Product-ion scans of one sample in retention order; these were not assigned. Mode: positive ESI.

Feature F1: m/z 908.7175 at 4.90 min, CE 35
mz	Intensity
95.0488	362
95.0852	619
105.0694	375
107.0853	794
109.1009	519
111.0808	368
121.1012	678
133.0853	790
135.1165	711
137.1007	417
137.8821	435
158.0513	504
158.2010	455
177.1117	620
306.7075	577
378.1409	753
539.9610	654
545.4588	892
563.4587	875
566.0892	594
616.1583	576
892.7205	999

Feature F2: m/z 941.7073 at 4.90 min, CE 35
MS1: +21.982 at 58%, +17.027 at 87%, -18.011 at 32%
mz	Intensity
95.0490	28
95.0856	42
95.1182	24
107.0855	41
107.1266	33
109.1008	47
112.8881	31
119.9037	37
121.0953	41
121.1002	44
133.1005	34
201.1751	51
222.2014	43
238.8821	50
374.1898	48
411.4144	57
600.5559	48
853.6147	65
892.2817	56
941.6974	999

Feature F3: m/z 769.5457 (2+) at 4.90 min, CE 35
mz	Intensity
133.0856	311
148.4721	53
150.2197	61
170.2072	62
173.4531	233
173.4625	999
177.1118	113
585.1216	86
623.5054	97
1329.4287	87
1475.5469	101

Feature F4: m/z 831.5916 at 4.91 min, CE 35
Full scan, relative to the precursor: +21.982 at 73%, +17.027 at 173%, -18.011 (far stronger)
mz	Intensity
95.0853	37
107.1173	22
108.9551	20
109.1009	31
123.1170	25
136.0237	25
184.0735	54
290.1846	34
312.0351	37
319.1080	34
330.2928	38
371.1974	39
420.1542	37
450.9108	42
467.3734	47
468.3757	53
662.0036	43
683.3196	35
701.4625	57
743.5103	52
813.5764	54
831.5942	999

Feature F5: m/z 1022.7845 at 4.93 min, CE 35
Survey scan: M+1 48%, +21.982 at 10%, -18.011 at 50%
mz	Intensity
101.9043	407
101.9080	455
105.0696	444
107.0853	590
109.1012	735
109.9007	424
117.0703	478
119.0850	779
121.1011	710
131.0857	510
164.1064	682
182.0127	617
191.2331	694
203.0438	623
240.1364	610
342.2110	662
614.4845	883
630.9935	700
674.8987	928
903.8303	743
935.6127	999
965.2595	851

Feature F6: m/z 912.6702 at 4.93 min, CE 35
mz	Intensity
93.0697	90
94.0935	59
95.0854	130
105.0692	65
109.1012	102
152.0728	95
174.0956	103
181.0475	90
224.9815	106
231.7857	104
257.0797	100
277.2153	146
284.1021	125
318.3713	103
382.0157	123
473.4673	131
483.3659	112
493.3915	140
577.6575	117
732.2695	133
912.6603	999

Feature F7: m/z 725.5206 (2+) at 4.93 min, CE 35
mz	Intensity
133.0859	810
142.7629	87
173.4533	244
173.4628	999
177.1121	480
198.0544	86
221.1385	273
229.6511	87
248.1826	104
265.1649	115
309.1909	119
341.3425	149
349.3457	99
353.2165	108
600.2665	107
725.5231	157
740.4571	104
935.4897	110
1048.6354	126
1081.8022	111
1109.2760	103
1125.8241	124

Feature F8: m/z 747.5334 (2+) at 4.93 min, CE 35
mz	Intensity
133.0856	999
147.3348	131
147.3441	209
147.3542	359
147.3635	232
147.3742	173
147.6394	100
173.4606	908
177.1118	436
193.5954	123
212.2271	109
221.1378	261
226.5425	145
274.3401	119
276.6638	118
281.8628	118
283.9208	112
640.5039	150
673.7408	133
985.5276	161
1135.9290	139
1339.6820	136

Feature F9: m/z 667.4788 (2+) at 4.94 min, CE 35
mz	Intensity
133.0856	999
173.4609	864
177.1119	593
221.1383	365
221.6413	85
224.8077	85
243.1518	89
265.1642	153
295.3412	92
309.1890	87
313.3097	197
339.2904	155
357.3355	115
412.9055	100
495.2087	96
632.4961	207
766.7059	89
960.5836	101
1052.7682	125
1099.1816	91
1140.8187	119
1141.8104	165

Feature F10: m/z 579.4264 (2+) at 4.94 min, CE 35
mz	Intensity
117.0907	127
133.0856	947
134.0888	86
173.4582	999
177.1119	479
199.1251	101
199.6264	87
221.1382	305
243.1518	103
309.1900	88
313.3090	119
357.3355	99
397.2420	83
450.2755	104
570.9130	104
652.4109	83
679.4118	115
696.4400	89
768.4780	77
784.4857	136
920.6824	89
965.7101	92

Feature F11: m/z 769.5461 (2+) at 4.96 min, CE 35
mz	Intensity
131.0701	73
133.0856	999
173.4531	106
173.4622	634
177.1119	607
199.1254	75
221.1381	321
227.1270	105
243.1503	94
341.3411	134
353.2168	87
385.3677	152
506.3556	64
716.5494	61
761.5363	63
769.5477	268
960.5999	114
1004.6205	70
1136.6949	84
1137.7012	77
1256.8903	61
1300.9330	63

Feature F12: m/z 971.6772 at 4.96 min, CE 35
mz	Intensity
97.1012	29
103.8560	31
107.0855	34
109.1008	81
112.0888	33
131.0849	41
138.0347	45
219.8028	51
227.1749	44
240.8904	56
280.0116	52
324.2951	58
335.2199	55
459.7120	51
484.9620	52
590.4863	70
646.2228	52
673.5016	55
726.0140	68
883.5841	102
971.6771	999

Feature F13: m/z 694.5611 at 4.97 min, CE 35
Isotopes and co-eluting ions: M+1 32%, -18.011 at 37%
mz	Intensity
81.0697	428
89.0593	736
95.0854	346
97.9301	338
133.0860	527
181.2230	326
275.2000	913
293.2110	480
334.8394	390
339.2896	999
367.2487	407
464.6575	344
631.4930	925
683.6105	352

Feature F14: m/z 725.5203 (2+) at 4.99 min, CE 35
mz	Intensity
133.0856	999
173.4536	207
173.4630	616
177.1117	523
199.1253	65
221.1379	191
265.1646	65
309.1924	71
341.3413	210
385.3686	102
717.5072	65
725.5212	188
828.5164	82
855.5146	67
916.5595	69
960.5914	102
1037.7719	87
1048.6407	76
1124.8121	85
1168.8418	74
1212.8621	111
1213.8735	103

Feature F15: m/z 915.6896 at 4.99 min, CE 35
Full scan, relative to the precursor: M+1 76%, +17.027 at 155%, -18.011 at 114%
mz	Intensity
93.0698	30
95.0854	51
109.1009	24
120.0725	32
122.0590	25
130.1033	39
131.9051	31
134.0020	25
277.2159	47
417.8625	49
482.1460	47
511.1265	42
522.1527	47
523.5322	45
868.4481	47
915.6825	999

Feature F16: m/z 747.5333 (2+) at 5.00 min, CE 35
mz	Intensity
133.0856	999
151.6705	75
166.5173	77
173.4544	434
173.4638	791
177.1120	422
201.3849	77
221.1380	172
282.9124	84
305.4315	76
308.7555	95
385.3669	109
411.7812	87
536.3654	84
592.4714	90
747.5408	279
782.2271	87
826.1870	87
1004.6170	102
1022.3350	95
1169.8469	114
1320.3937	92

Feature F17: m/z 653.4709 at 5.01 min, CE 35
mz	Intensity
87.0439	52
89.0594	132
133.0855	126
178.1414	54
259.1684	61
289.8669	57
317.2088	130
319.2171	53
456.0218	58
590.4844	66
653.4747	999

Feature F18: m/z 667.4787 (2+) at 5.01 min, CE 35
mz	Intensity
133.0856	999
134.0890	73
173.4567	548
173.4660	204
175.0966	96
177.1119	621
199.1252	165
221.1381	363
265.1647	98
283.1750	99
309.1898	114
313.3103	162
339.2896	91
357.3370	126
519.4850	69
632.4954	218
633.5073	75
659.4711	73
784.4869	88
1008.7367	70
1052.7665	84
1271.4623	69

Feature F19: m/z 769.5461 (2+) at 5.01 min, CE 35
mz	Intensity
131.0703	108
133.0856	921
161.1171	70
173.4597	999
175.0958	79
177.1119	323
199.1254	165
221.1383	180
251.6634	87
309.1908	76
333.3134	62
341.3416	149
365.3845	60
375.7793	72
385.3674	147
506.3564	84
761.5297	94
769.5458	172
1212.8699	68
1256.8890	66
1345.9545	84
1402.3345	77

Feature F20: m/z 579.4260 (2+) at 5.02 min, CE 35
mz	Intensity
117.0908	110
133.0856	996
134.0891	68
173.4610	999
175.0956	77
177.1119	482
199.1253	128
221.1383	242
243.1510	141
283.1748	76
313.3094	96
351.7876	65
450.7772	68
458.7863	85
482.9748	66
591.3544	103
620.1769	81
635.3843	122
679.4127	72
696.4378	88
767.4626	92
834.0289	72

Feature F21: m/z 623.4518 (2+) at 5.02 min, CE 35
mz	Intensity
113.4957	75
124.4669	71
124.8174	72
130.8438	88
132.7362	89
133.0856	399
136.1007	77
143.6279	90
167.5659	98
173.4559	999
173.4653	563
177.1118	230
206.6881	99
266.4154	109
302.6768	94
339.2897	129
589.4835	238
665.1699	159
743.6912	155

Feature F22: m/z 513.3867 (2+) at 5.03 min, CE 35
mz	Intensity
131.0701	66
133.0857	701
134.0891	115
158.7734	61
173.4601	999
177.1119	407
221.1385	108
243.1724	65
283.1737	74
304.6334	69
310.1091	74
327.2013	203
328.2044	278
345.1152	65
356.2859	69
381.8026	72
384.2368	164
496.3925	89
538.1769	72
652.4105	77
681.7557	74
686.0030	78

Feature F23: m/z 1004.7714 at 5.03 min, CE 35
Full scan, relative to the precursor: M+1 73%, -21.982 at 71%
mz	Intensity
107.0852	569
109.1011	428
133.1013	431
135.1167	555
163.1479	432
179.1426	797
277.2157	987
293.2109	679
515.7988	416
540.9054	473
548.2499	441
611.4709	406
613.4806	777
615.4943	719
629.4783	768
631.4910	621
645.4723	999
861.5071	460
874.9012	447
891.7166	487
892.1404	418
921.3004	407

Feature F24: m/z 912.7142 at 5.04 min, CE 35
mz	Intensity
95.0854	658
104.0073	539
107.0855	470
198.0501	739
298.8961	810
448.1768	999
625.0151	943
789.7039	874

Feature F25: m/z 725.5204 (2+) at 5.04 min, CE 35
mz	Intensity
133.0856	999
173.4574	483
173.4669	78
175.0959	83
177.1118	541
199.1247	165
221.1380	309
243.1504	106
265.1643	108
283.1742	121
309.1905	93
341.3410	118
353.2169	85
385.3690	113
717.5061	93
725.5185	111
872.5399	89
960.5902	118
1124.8221	70
1168.8452	77
1212.8749	72
1256.9052	93

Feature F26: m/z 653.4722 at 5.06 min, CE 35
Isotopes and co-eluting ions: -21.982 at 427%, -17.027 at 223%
mz	Intensity
89.0594	112
89.9308	27
96.0337	29
126.0427	30
133.0854	76
158.8986	27
228.7992	32
259.1689	44
317.2083	92
344.2420	28
348.4165	31
468.5127	32
527.4498	28
590.4839	119
618.5162	47
653.4741	999

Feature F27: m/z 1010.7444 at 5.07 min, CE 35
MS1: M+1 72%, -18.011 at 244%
mz	Intensity
104.1026	81
105.0695	102
109.1008	241
121.1011	172
125.0959	202
128.9611	97
131.0851	222
135.1168	148
145.1010	184
151.1113	142
159.1162	161
164.9079	118
183.0440	117
270.0887	140
293.2111	260
415.5091	152
533.4164	156
617.5068	258
629.4713	198
654.9518	142
829.6531	161
1010.7300	999

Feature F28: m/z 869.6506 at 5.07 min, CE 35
mz	Intensity
93.9362	396
94.9739	465
95.0853	948
97.1014	383
103.9913	553
105.0696	589
107.0853	999
109.1007	754
121.0852	522
129.9047	565
179.8193	678
185.9075	788
188.8887	757
189.1590	714
247.8433	801
258.2720	821
277.2156	873
353.2642	910
403.7654	811
746.3551	803

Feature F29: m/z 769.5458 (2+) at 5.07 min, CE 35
mz	Intensity
133.0856	999
134.0889	101
173.4557	839
173.4652	505
177.1118	632
199.1246	149
221.1380	196
227.1263	95
246.5693	83
261.2212	86
309.1905	110
341.3419	188
342.3430	99
353.2176	122
385.3672	155
408.1225	92
440.3448	82
511.8482	83
769.5480	433
1004.6091	98
1168.8485	145
1423.1302	90

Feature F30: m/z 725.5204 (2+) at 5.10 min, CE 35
mz	Intensity
133.0857	999
134.0890	72
173.4536	144
173.4626	811
177.1119	482
183.2118	82
192.8823	78
221.1378	233
229.6514	77
341.3406	141
353.2175	103
385.3679	161
624.6628	100
717.5081	89
789.5012	82
828.5159	116
829.5183	116
1005.6218	104
1125.8016	95
1169.8453	130
1170.8602	100
1296.2349	101

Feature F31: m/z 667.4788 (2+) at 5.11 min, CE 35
mz	Intensity
131.0701	86
133.0857	999
134.0889	90
155.0987	90
173.4546	502
173.4642	622
177.1120	522
221.1381	287
265.1641	127
283.1750	96
309.1902	101
313.3099	112
317.0494	87
357.3377	120
604.4655	90
632.4951	106
784.4880	118
811.4882	94
828.5106	116
872.5385	147
1004.6142	137
1052.7699	138

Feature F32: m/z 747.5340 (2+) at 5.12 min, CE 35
mz	Intensity
133.0856	999
173.4529	105
173.4621	817
177.1119	555
221.1381	244
229.6515	67
309.1900	80
341.3413	110
353.2180	71
385.3675	108
730.5371	74
739.5262	113
802.2612	69
870.6218	69
916.5682	79
943.5679	67
1004.6180	68
1048.6451	130
1092.6721	75
1169.8446	84
1256.9027	87
1344.9341	79

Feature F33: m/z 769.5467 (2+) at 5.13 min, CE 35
mz	Intensity
131.0700	106
133.0857	999
173.4576	482
175.0962	99
177.1120	540
199.1250	176
221.1382	340
297.3150	89
341.3419	166
353.2173	112
385.3682	179
761.5329	104
769.5491	399
960.5917	104
1169.8549	84
1212.8782	76
1213.8748	76
1256.8956	109
1257.9078	101
1300.9327	85
1301.9343	107
1345.9675	83

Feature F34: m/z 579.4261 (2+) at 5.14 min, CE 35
mz	Intensity
117.0909	123
119.2861	90
127.5876	89
133.0856	860
135.1595	89
147.5826	102
165.2276	114
172.2308	112
173.4561	999
173.4657	392
177.1118	481
197.2986	106
208.9332	105
221.1379	207
264.2074	138
380.9598	127
402.9468	137
450.4686	120
474.8445	148
631.0173	145
740.4650	147
822.8192	156

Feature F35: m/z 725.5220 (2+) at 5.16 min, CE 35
mz	Intensity
131.0702	83
133.0857	999
173.4590	386
175.0966	69
177.1120	479
199.1252	129
221.1382	333
243.1515	66
265.1643	74
309.1905	81
341.3419	135
353.2179	92
385.3684	105
717.0082	74
717.5075	102
725.5211	170
916.5654	92
1080.7931	76
1169.8501	65
1213.8767	65
1256.9039	69
1257.9104	107

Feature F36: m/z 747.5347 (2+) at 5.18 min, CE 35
mz	Intensity
131.0700	68
133.0856	999
134.0890	55
173.4557	201
173.4653	135
175.0961	63
177.1119	498
199.1250	100
221.1381	253
283.1744	64
309.1902	60
341.3414	103
353.2165	54
355.7918	57
385.3681	96
397.2436	57
730.5416	62
739.0195	72
739.5234	81
1080.8002	69
1124.8193	55
1168.8433	56

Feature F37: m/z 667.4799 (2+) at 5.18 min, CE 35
mz	Intensity
133.0858	999
147.3531	109
147.3630	105
173.4570	239
175.0967	101
177.1120	454
199.1251	133
221.1384	350
243.1510	108
283.1756	90
313.3100	130
341.7775	71
357.3367	100
397.2446	76
659.4658	72
667.4796	102
872.5386	91
964.7097	75
1008.7400	102
1052.7684	97
1053.7716	82
1097.7872	84

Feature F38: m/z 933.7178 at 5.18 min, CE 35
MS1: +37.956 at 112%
mz	Intensity
95.0853	846
98.0093	385
103.8601	415
108.0840	369
131.8513	580
133.9699	570
150.9415	555
177.1126	752
217.1961	635
258.3015	602
398.9441	626
400.3032	648
679.9701	675
915.7058	999
928.9575	777

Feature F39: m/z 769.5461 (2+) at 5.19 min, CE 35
mz	Intensity
133.0858	505
144.2843	52
156.9061	50
173.4582	999
177.1120	267
221.1382	255
225.1880	66
235.6921	73
341.3409	94
345.0799	66
574.0573	73
574.3239	71
761.0366	71
769.5444	99
872.5425	73
1092.6797	83
1117.0110	67
1180.7246	84
1278.2115	67
1301.9314	82

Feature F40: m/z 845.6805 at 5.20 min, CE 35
mz	Intensity
184.0733	999

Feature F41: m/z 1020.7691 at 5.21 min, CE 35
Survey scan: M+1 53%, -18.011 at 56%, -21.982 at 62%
mz	Intensity
105.0699	56
107.0852	59
121.1010	49
125.0959	54
130.0927	47
133.0859	70
133.1008	49
137.8989	55
171.8269	51
230.0895	72
259.1811	65
277.2161	124
289.1790	67
309.0893	57
385.2679	62
388.9010	71
526.5143	70
615.4999	77
625.8011	69
631.4894	87
730.4789	64
1020.7732	999

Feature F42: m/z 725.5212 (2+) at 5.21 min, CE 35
mz	Intensity
133.0857	994
134.0891	88
173.4606	999
177.1118	383
179.8085	86
199.1252	194
221.1381	213
221.6395	100
265.1642	219
309.1911	163
341.3421	180
385.3681	138
539.4415	89
616.5586	100
717.5075	113
725.5227	257
728.0159	83
804.9304	88
960.5867	129
1004.6182	102
1169.8586	142
1257.9092	134

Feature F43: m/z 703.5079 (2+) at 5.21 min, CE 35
mz	Intensity
133.0856	788
161.1172	106
173.4589	999
177.1120	444
199.1256	102
221.1380	324
229.6515	130
283.1755	122
309.1917	114
341.3412	100
353.2173	174
385.3699	105
409.9793	81
686.5135	140
694.9924	81
695.4945	100
811.4862	105
872.5434	80
873.5397	85
916.5674	188
1031.6149	105
1125.8257	128

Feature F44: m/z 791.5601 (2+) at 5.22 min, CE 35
mz	Intensity
133.0857	827
173.4585	999
177.1118	258
199.1250	130
221.1381	281
229.6512	87
251.5329	72
265.1651	82
269.8433	78
277.2144	91
309.1920	78
324.1132	72
673.2056	72
757.5627	108
774.5599	100
780.0630	81
784.0512	75
860.3600	75
899.5487	90
960.5981	89
1004.6169	90
1092.6652	90

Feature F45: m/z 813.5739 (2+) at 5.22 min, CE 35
mz	Intensity
147.3274	117
147.3372	209
147.3465	211
147.3571	580
147.3671	292
147.3768	174
147.3873	112
158.2108	132
173.4530	258
173.4624	999
177.1118	188
245.4971	136
252.1344	139
294.6235	172
403.5696	156
482.9503	170
485.0411	170
714.4579	176
813.5831	575
855.2039	168
872.7206	183

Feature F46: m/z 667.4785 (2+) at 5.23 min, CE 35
mz	Intensity
133.0857	743
138.8384	91
140.5502	83
146.0938	97
157.3808	90
173.4548	906
173.4645	999
177.1120	354
195.8161	96
196.0232	96
196.1987	100
210.7626	99
219.3020	96
221.1380	241
221.5260	110
242.6351	113
243.4952	95
272.8726	104
532.4088	117
1064.9504	129
1243.0563	124

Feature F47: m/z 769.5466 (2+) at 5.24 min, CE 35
mz	Intensity
131.0700	84
133.0857	999
173.4573	675
173.4667	127
175.0965	88
177.1119	524
199.1256	122
221.1382	239
227.1278	87
283.1741	138
309.1904	89
341.3416	168
353.2180	134
397.2452	79
574.4922	97
761.5360	122
769.5466	268
916.5696	90
1004.6232	119
1136.6952	88
1256.9076	83
1301.9312	102

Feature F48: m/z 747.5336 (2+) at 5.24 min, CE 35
mz	Intensity
133.0857	999
155.0988	60
173.4568	521
173.4662	144
175.0960	82
177.1120	496
199.1254	63
221.1381	304
251.6644	70
309.1906	98
341.3415	141
353.2178	84
397.2441	79
730.5386	102
739.0170	63
739.5212	118
872.5375	67
917.5704	68
1004.6226	79
1168.8468	85
1169.8429	83
1212.8600	72

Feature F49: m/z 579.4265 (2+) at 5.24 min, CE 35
mz	Intensity
117.0905	116
133.0856	999
173.4539	275
173.4635	686
177.1119	548
199.1251	161
221.1384	173
229.6513	67
243.1513	82
309.1900	72
313.3094	121
353.2166	79
630.5464	71
652.4100	71
679.4109	103
696.4377	84
724.4459	88
784.4880	77
876.6592	75
920.6852	97
964.7236	69
1016.4135	87

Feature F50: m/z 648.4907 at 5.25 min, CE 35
mz	Intensity
89.0596	428
120.0498	175
133.0856	341
277.2163	249
287.8129	177
346.0355	197
394.0026	190
546.3841	521
560.3992	392
574.4131	180
608.5829	201
613.4826	365
630.4788	394
648.4877	999

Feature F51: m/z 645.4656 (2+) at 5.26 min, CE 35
mz	Intensity
117.0906	171
133.0857	894
134.0894	141
173.4589	999
177.1120	377
221.1386	186
232.6418	83
260.0362	95
309.8140	90
313.2732	112
314.2762	88
357.3354	106
422.2900	84
438.9837	98
451.9857	92
530.4608	95
626.5408	94
802.0758	90
936.2100	93
939.8171	104
959.9831	88
1248.7438	106

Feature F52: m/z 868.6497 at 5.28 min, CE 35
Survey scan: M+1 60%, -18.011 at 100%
mz	Intensity
91.0541	389
93.0698	435
95.0853	675
97.1014	279
109.1008	593
121.1010	407
339.2907	488
538.3818	999
574.4862	592
602.5203	559
618.5221	584

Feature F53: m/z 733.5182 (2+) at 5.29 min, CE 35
mz	Intensity
131.0700	75
133.0857	999
134.0890	191
173.4617	957
177.1121	534
178.1151	81
184.0732	300
188.8362	77
199.6270	84
204.5405	69
221.1380	255
285.4979	91
313.3098	74
392.7231	85
484.3454	83
508.7027	82
569.6184	78
625.1132	77
1149.8805	88
1185.8447	108
1229.8759	122
1238.8575	86

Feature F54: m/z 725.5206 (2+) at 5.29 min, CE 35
mz	Intensity
133.0857	999
147.3525	95
147.3624	128
147.3716	77
147.3820	77
173.4556	187
173.4653	157
175.0962	70
177.1120	445
199.1251	109
221.1385	223
243.1518	73
309.1897	89
341.3417	192
353.2164	77
717.5093	142
725.5195	116
916.5663	78
960.5941	107
1036.7657	61
1169.8516	86
1213.8771	72

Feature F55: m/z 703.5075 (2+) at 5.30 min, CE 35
mz	Intensity
133.0857	999
173.4561	718
173.4656	336
177.1119	601
211.0265	88
221.1379	123
227.3006	79
265.1657	97
309.1895	110
310.1736	81
341.3424	97
372.7873	91
419.0690	89
447.6991	91
471.6876	98
576.2234	102
662.1284	82
695.4907	114
703.5067	155
872.5468	105
1169.8469	120
1406.7870	106

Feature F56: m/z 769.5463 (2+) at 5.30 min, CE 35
mz	Intensity
131.0701	106
133.0856	999
173.4538	335
173.4631	993
177.1119	580
199.1249	200
221.1382	314
227.1276	150
257.1442	108
265.1646	197
307.9186	112
341.3416	209
385.3696	141
479.3357	210
547.4724	149
570.3668	111
574.4896	186
769.5472	355
993.7511	110
1256.8964	107
1323.5059	117
1335.1633	125

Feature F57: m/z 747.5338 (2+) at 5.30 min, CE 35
mz	Intensity
131.0699	80
133.0858	930
136.3192	71
149.2487	86
154.7197	82
157.0919	87
169.5332	85
173.4571	999
173.4666	245
174.4462	86
177.1120	478
183.6212	98
184.4343	94
221.1380	197
259.3945	101
300.0591	101
325.6767	108
341.3408	127
361.0171	110
412.9814	123
558.0913	123
1331.3854	143

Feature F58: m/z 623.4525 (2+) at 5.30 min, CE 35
mz	Intensity
117.0905	77
133.0857	999
134.0890	78
173.4545	279
173.4639	463
177.1118	360
183.1388	84
191.8156	65
199.1244	89
221.1382	377
309.1896	90
311.2595	144
313.3105	160
357.3374	76
466.3757	69
476.1024	78
589.4828	583
594.9872	71
615.4387	95
696.4338	76
788.4261	80
1044.6299	72

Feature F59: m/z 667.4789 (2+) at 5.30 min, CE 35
mz	Intensity
133.0856	999
147.3465	108
147.3579	322
147.3667	129
147.3768	136
173.4586	651
177.1120	633
221.1383	222
251.6644	137
265.1650	103
283.1764	121
313.3094	124
337.2721	151
339.2892	114
491.3711	109
648.7585	125
667.4792	202
872.5413	118
964.7110	119
1164.2672	107
1303.4615	112
1305.9640	110

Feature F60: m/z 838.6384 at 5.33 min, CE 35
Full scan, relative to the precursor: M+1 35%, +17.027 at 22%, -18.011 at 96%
mz	Intensity
93.0697	529
95.0853	843
107.0852	528
109.1009	959
121.1009	490
125.0959	509
135.1166	548
227.1275	871
261.2211	494
277.2158	867
313.2741	500
339.2895	506
493.3882	941
497.3836	638
507.3681	858
509.3824	881
521.3466	999
547.3630	545
565.3716	535
589.4819	788
591.4971	562
803.6017	899

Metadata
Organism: Homo sapiens
Acquired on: Obitrap ID-X Tribrid
Method: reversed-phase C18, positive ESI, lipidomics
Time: 872 days post-mortem
Material: tibial bone
Clinical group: deceased body donor
Decomposition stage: Skeletonised
Data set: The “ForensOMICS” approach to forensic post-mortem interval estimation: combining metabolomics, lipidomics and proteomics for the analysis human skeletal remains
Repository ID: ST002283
